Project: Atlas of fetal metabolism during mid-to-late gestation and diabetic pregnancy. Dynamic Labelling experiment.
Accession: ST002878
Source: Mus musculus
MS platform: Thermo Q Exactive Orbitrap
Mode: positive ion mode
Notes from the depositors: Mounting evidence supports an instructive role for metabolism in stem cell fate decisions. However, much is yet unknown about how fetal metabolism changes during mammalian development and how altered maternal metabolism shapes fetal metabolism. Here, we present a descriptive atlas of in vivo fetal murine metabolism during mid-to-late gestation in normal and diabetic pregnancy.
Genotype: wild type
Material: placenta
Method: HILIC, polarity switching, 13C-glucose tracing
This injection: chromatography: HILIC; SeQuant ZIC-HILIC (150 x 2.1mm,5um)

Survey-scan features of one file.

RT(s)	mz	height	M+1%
915	128.082	4.1e3	-
915	234.072	4.0e3	-
915	277.179	3.5e3	-
915	129.127	3.2e3	-
918	95.061	8.1e4	-
918	549.805	4.8e3	-
922	539.846	8.2e3	-
922	447.347	7.7e3	-
922	360.878	5.9e3	-
925	499.827	4.0e4	-
925	466.841	4.0e4	-
925	667.792	3.0e4	-
925	656.801	2.3e4	-
925	393.864	2.1e4	-
925	751.773	1.7e4	-
925	762.765	1.7e4	-
925	848.719	1.5e4	-
925	740.783	1.5e4	-
925	645.810	1.5e4	-
925	815.746	1.4e4	-
925	793.764	1.4e4	-
925	954.683	1.3e4	-
925	837.727	1.3e4	-
925	718.802	1.3e4	-
925	771.782	1.1e4	-
925	707.810	1.1e4	-
925	888.739	1.1e4	-
925	932.701	9.0e3	-
925	216.066	8.8e3	-
925	990.756	8.3e3	-
925	817.717	7.8e3	-
925	647.782	7.4e3	-
925	886.764	7.4e3	-
925	497.854	6.0e3	-
925	163.075	5.6e3	-
925	80.021	5.2e3	-
928	166.975	9.5e4	-
928	636.792	7.1e4	-
928	541.819	5.5e4	-
928	676.810	5.4e4	-
928	405.199	4.3e4	19
928	316.188	4.2e4	-
928	252.025	4.0e4	-
928	804.757	3.9e4	13
928	605.792	3.3e4	-
928	561.828	2.8e4	-
928	603.819	2.4e4	-
928	760.792	2.3e4	-
928	687.801	1.9e4	-
928	413.859	1.6e4	-
928	822.792	1.6e4	-
928	625.783	1.5e4	-
928	866.759	1.4e4	-
928	711.755	1.4e4	-
928	678.770	1.4e4	-
928	581.837	1.4e4	-
928	466.855	1.1e4	-
928	897.755	1.1e4	-
928	773.756	1.1e4	-
928	665.819	1.1e4	-
928	824.764	1.1e4	-
928	910.719	1.1e4	-
928	795.737	1.1e4	-
928	877.747	1.1e4	-
928	542.320	1.0e4	-
928	846.745	1.0e4	-
928	749.800	9.4e3	-
928	968.774	8.4e3	-
928	919.737	8.4e3	-
928	822.740	8.2e3	-
928	335.125	6.6e3	-
928	128.935	6.5e3	-
928	275.207	5.7e3	-
928	930.727	5.7e3	-
928	445.119	5.4e3	-
928	117.091	4.5e3	-
932	592.802	1.1e5	8
932	508.846	9.9e4	-
932	530.828	9.8e4	-
932	296.918	9.6e4	-
932	314.902	9.4e4	-
932	614.810	8.6e4	8
932	592.828	8.4e4	-
932	486.864	6.8e4	-
932	570.846	6.8e4	-
932	358.892	6.4e4	-
932	698.792	5.4e4	-
932	720.774	5.1e4	10
932	764.738	4.9e4	-
932	698.764	4.4e4	-
932	435.854	4.2e4	-
932	654.828	4.0e4	-
932	464.882	3.9e4	-
932	420.866	3.8e4	-
932	782.774	3.7e4	-
932	140.971	3.5e4	-
932	742.756	2.9e4	-
932	296.051	2.9e4	-
932	826.738	2.8e4	-
932	583.810	2.7e4	-
932	180.964	2.6e4	-
932	519.839	2.6e4	-
932	354.894	2.5e4	-
932	632.846	2.4e4	-
932	194.115	2.4e4	-
932	256.058	2.4e4	-
932	212.936	2.1e4	-
932	709.783	2.0e4	-
932	477.846	1.9e4	-
932	738.811	1.9e4	-
932	550.837	1.9e4	-
932	928.757	1.9e4	-
932	548.864	1.9e4	-
932	906.775	1.8e4	-
932	625.802	1.8e4	-
932	716.828	1.7e4	-
932	398.884	1.6e4	-
932	572.805	1.5e4	-
932	634.819	1.5e4	-
932	835.756	1.5e4	-
932	700.764	1.4e4	-
932	813.774	1.4e4	-
932	689.773	1.3e4	-
932	800.810	1.2e4	-
932	855.764	1.2e4	-
932	162.953	1.2e4	-
932	127.970	1.2e4	-
932	870.700	1.2e4	-
932	950.737	1.1e4	-
932	317.996	1.1e4	-
932	884.792	1.0e4	-
932	375.188	9.4e3	-
932	753.746	8.0e3	-
932	144.993	7.9e3	-
932	378.904	7.5e3	-
932	250.177	6.9e3	-
932	126.055	6.2e3	-
932	272.914	5.6e3	-
932	354.210	4.2e3	-
935	258.936	8.2e4	-
935	128.945	3.8e4	-
935	192.965	3.3e4	-
935	234.913	3.0e4	-
935	844.775	1.9e4	-
935	729.792	1.7e4	-
935	218.944	1.5e4	-
935	623.828	1.1e4	-
935	908.746	7.2e3	-
935	890.706	6.4e3	-
935	131.162	5.2e3	-
935	279.100	5.2e3	-
938	324.908	5.5e4	-
938	364.900	3.5e4	-
938	430.872	2.7e4	-
938	152.972	2.1e4	-
938	536.836	1.9e4	-
938	470.864	1.9e4	-
938	111.979	1.6e4	-
942	86.909	5.2e4	-
942	228.006	2.8e4	-
942	182.948	8.2e3	-
945	356.855	9.0e4	-
945	184.920	7.0e4	-
945	140.877	7.8e3	-
945	127.050	3.9e3	-
949	266.865	7.9e4	-
949	138.919	7.7e4	-
949	200.893	6.5e4	-
949	404.777	4.0e4	-
949	80.954	1.0e4	-
949	202.892	9.7e3	-
952	277.094	1.4e4	-
952	160.894	1.2e4	-
955	354.779	9.7e4	-
955	421.172	3.5e4	19
955	218.866	3.3e4	-
955	356.777	3.2e4	-
955	560.725	2.0e4	-
955	492.691	2.0e4	-
955	260.857	1.6e4	-
955	400.767	1.4e4	-
955	736.592	1.4e4	-
955	460.769	1.3e4	-
955	494.689	1.2e4	-
955	164.897	1.1e4	-
955	500.723	1.1e4	-
955	180.877	1.1e4	-
955	360.813	9.9e3	-
955	660.681	9.6e3	-
955	562.724	9.5e3	-
955	112.116	8.1e3	-
955	774.546	7.9e3	-
955	156.042	6.8e3	-
955	898.547	6.4e3	-
955	622.725	5.9e3	-
955	358.775	4.2e3	-
955	254.044	3.6e3	-
955	96.089	3.6e3	-
959	198.922	1.1e5	-
959	138.919	1.0e5	-
